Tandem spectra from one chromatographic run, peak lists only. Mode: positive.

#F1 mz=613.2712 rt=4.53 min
70.064 12.5 / 72.079 7.0 / 81.068 8.9 / 84.079 7.5 / 86.095 17.0 / 95.084 7.4 / 105.068 12.2 / 107.083 10.0 / 119.083 8.4 / 126.020 67.8 / 131.083 8.5 / 145.098 7.6 / 157.098 10.8 / 159.114 12.8 / 171.113 9.1 / 183.113 7.3 / 185.129 10.3 / 199.144 14.4 / 208.060 13.7 / 209.128 20.7 / 213.160 10.9 / 227.139 16.4 / 319.235 20.1 / 337.245 36.0 / 462.258 100.0 / 480.268 54.0 / 498.278 36.6 / 516.288 18.0

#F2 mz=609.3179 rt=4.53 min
70.064 11.6 / 84.079 5.4 / 86.095 5.2 / 152.068 10.8 / 164.067 5.3 / 166.083 5.0 / 211.119 12.9 / 269.124 7.1 / 271.102 6.0 / 271.139 8.9 / 285.154 11.9 / 299.133 22.4 / 301.148 9.1 / 331.159 5.2 / 335.191 8.0 / 343.158 21.8 / 344.166 16.7 / 348.199 10.4 / 359.153 8.3 / 394.204 7.9 / 438.192 8.3 / 452.207 5.5 / 466.158 5.1 / 466.225 100.0 / 467.230 15.7 / 468.238 12.5 / 591.305 84.5 / 609.318 20.0

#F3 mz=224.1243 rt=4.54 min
53.038 2.5 / 58.064 14.2 / 60.080 7.8 / 79.053 23.7 / 91.052 17.5 / 93.068 68.4 / 95.047 6.8 / 103.052 3.9 / 105.043 3.9 / 113.961 2.8 / 119.047 8.0 / 121.063 22.7 / 165.051 36.3 / 178.119 2.8 / 224.124 100.0

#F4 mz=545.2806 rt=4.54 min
56.048 4.2 / 57.033 6.3 / 60.080 17.3 / 67.053 5.9 / 70.064 15.7 / 72.080 4.0 / 76.020 5.5 / 79.053 7.4 / 81.068 9.6 / 84.043 12.9 / 84.079 18.2 / 85.027 71.1 / 86.095 17.1 / 91.052 12.2 / 93.068 9.7 / 105.068 6.1 / 107.084 5.3 / 116.068 4.7 / 119.083 6.6 / 122.025 13.8 / 130.047 17.1 / 133.098 5.8 / 144.099 7.3 / 164.034 7.9 / 331.985 4.4 / 545.278 100.0

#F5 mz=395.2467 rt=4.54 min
55.053 11.6 / 67.053 27.4 / 69.069 12.8 / 70.064 11.2 / 72.079 28.8 / 79.053 14.2 / 81.068 23.0 / 82.064 10.1 / 84.079 81.3 / 85.063 8.4 / 91.052 9.2 / 93.068 19.5 / 95.047 13.5 / 95.084 34.3 / 105.068 8.9 / 107.083 14.3 / 109.063 7.7 / 109.099 9.9 / 121.099 12.5 / 123.078 9.3 / 128.068 12.8 / 130.084 13.2 / 145.098 8.7 / 332.215 21.8 / 359.262 13.2 / 377.234 13.1 / 377.273 48.8 / 395.242 100.0

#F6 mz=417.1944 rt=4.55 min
70.064 3.6 / 72.079 87.0 / 84.079 7.0 / 86.095 5.8 / 123.042 100.0 / 137.057 4.6 / 165.052 35.9 / 235.139 5.5 / 236.123 83.2 / 236.148 3.3 / 253.150 60.7 / 253.176 3.6 / 417.192 56.2

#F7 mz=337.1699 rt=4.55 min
81.068 5.2 / 84.079 5.3 / 93.068 3.0 / 95.084 4.3 / 96.079 4.4 / 124.073 18.2 / 136.073 60.5 / 164.067 100.0 / 182.078 85.2 / 255.075 5.1

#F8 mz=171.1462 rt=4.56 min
55.053 25.3 / 72.043 88.3 / 79.053 6.2 / 83.084 32.9 / 85.945 4.9 / 89.069 100.0 / 107.083 4.9 / 126.053 4.9 / 171.146 77.5

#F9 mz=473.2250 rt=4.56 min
55.053 4.2 / 58.064 3.2 / 60.080 13.4 / 70.064 6.3 / 79.053 15.7 / 84.079 26.1 / 85.027 100.0 / 86.095 11.1 / 91.052 5.7 / 93.068 11.7 / 98.058 4.0 / 105.068 3.6 / 107.083 8.1 / 121.099 6.4 / 122.025 6.7 / 128.068 3.2 / 130.084 12.0 / 144.099 7.7 / 149.093 4.2 / 158.077 4.3 / 164.034 3.3 / 189.071 3.4 / 251.124 12.7 / 473.222 70.5

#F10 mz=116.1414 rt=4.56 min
70.064 10.7 / 74.095 54.0 / 116.141 100.0

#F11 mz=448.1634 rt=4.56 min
70.064 4.4 / 84.079 4.8 / 91.053 9.1 / 96.043 3.8 / 105.068 4.3 / 120.079 3.8 / 125.045 8.2 / 126.053 3.4 / 131.083 4.0 / 140.068 8.9 / 144.078 4.9 / 146.057 5.0 / 157.086 3.6 / 168.062 8.7 / 172.109 13.0 / 186.088 4.5 / 200.103 12.3 / 210.088 7.0 / 213.074 7.8 / 228.097 100.0 / 269.123 3.8 / 297.117 6.2 / 315.128 39.8 / 325.112 20.1 / 343.121 9.7 / 412.142 40.0 / 430.153 5.0 / 448.161 4.0

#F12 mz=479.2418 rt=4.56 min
70.064 10.6 / 72.079 23.6 / 79.053 4.1 / 83.047 4.5 / 84.079 45.2 / 86.095 18.5 / 94.063 7.1 / 95.083 4.3 / 108.078 5.6 / 116.069 4.1 / 120.078 8.5 / 130.083 4.4 / 134.094 7.9 / 136.073 32.3 / 137.043 4.5 / 146.114 6.9 / 147.114 4.2 / 148.109 5.3 / 160.109 73.1 / 162.125 21.6 / 207.109 11.0 / 223.140 11.7 / 235.103 18.0 / 245.182 5.9 / 247.138 6.2 / 265.149 100.0 / 461.238 9.2 / 479.238 12.7

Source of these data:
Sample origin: Mus musculus
Mass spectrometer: Q Exactive
Material: feces
Method: Q Exactive
Strain: C57BL/6J
Study: Hyperglycemic Gut Antibiotic Resilience
Repository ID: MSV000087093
